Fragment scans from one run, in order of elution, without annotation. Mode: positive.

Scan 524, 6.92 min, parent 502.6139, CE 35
strong (>30%): 455.8742 461.4710 483.7791 484.7529
medium (5-30%): 415.0342 419.8412 442.4724 447.8575 453.8089 488.9525

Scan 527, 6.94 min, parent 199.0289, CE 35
strong (>30%): 83.0340 157.9007
medium (5-30%): 68.9773 80.9699 93.0049 95.0467 97.0493 106.9619 110.9982 121.0365

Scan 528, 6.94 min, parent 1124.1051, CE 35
strong (>30%): 767.2106 790.1591 972.1403 991.1947 1088.9127
medium (5-30%): 779.2520 891.2931 990.1625 992.0688 1099.3293

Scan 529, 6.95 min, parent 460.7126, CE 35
strong (>30%): 419.1920
medium (5-30%): 389.2417 420.0871 441.2596 443.1568 450.8411
weak (<5%): 410.4739 414.0880 415.1866 448.1319

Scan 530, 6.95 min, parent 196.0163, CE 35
strong (>30%): 138.0174 154.8874
medium (5-30%): 139.1344 152.0156 178.0373
weak (<5%): 110.0536 151.0688 167.9811

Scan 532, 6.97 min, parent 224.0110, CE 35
strong (>30%): 182.9203
medium (5-30%): 152.8631 165.0616 178.0841 180.1251 196.1112 200.8853 206.0092 207.1470 208.0526

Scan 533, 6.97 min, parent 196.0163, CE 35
strong (>30%): 138.0076 154.9321
medium (5-30%): 139.0308 152.0356 172.8191 178.0776
weak (<5%): 110.0726 168.2120

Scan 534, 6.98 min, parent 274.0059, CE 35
strong (>30%): 233.0970 255.1948 256.1971
medium (5-30%): 83.9083 130.0709 145.1447 228.0118 230.9426 246.3123 251.0559

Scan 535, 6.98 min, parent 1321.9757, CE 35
strong (>30%): 978.1285 990.1707 1078.1075 1090.1288 1190.1459
medium (5-30%): 778.2878 866.0032 878.0845 958.2189 965.9587

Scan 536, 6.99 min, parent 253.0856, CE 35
strong (>30%): 151.0998 225.2066 235.1198
medium (5-30%): 126.9768 129.1077 177.1239 197.1361 207.1263 211.0319 211.9566

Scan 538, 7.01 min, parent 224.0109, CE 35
strong (>30%): 182.8589 207.0486
medium (5-30%): 153.1537 195.1705 196.1475 200.8925 205.1682 206.1028 208.0909
weak (<5%): 164.9766

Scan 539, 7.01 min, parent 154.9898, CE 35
strong (>30%): 113.8574

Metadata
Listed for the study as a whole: Petroselinum crispum, blank sample
Mass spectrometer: LTQ-FT (Thermo Fisher Scientific)
Sample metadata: organism: Petroselinum crispum; cultivar: Paramount; tissue: root
Study: LC-MS analysis of parsley
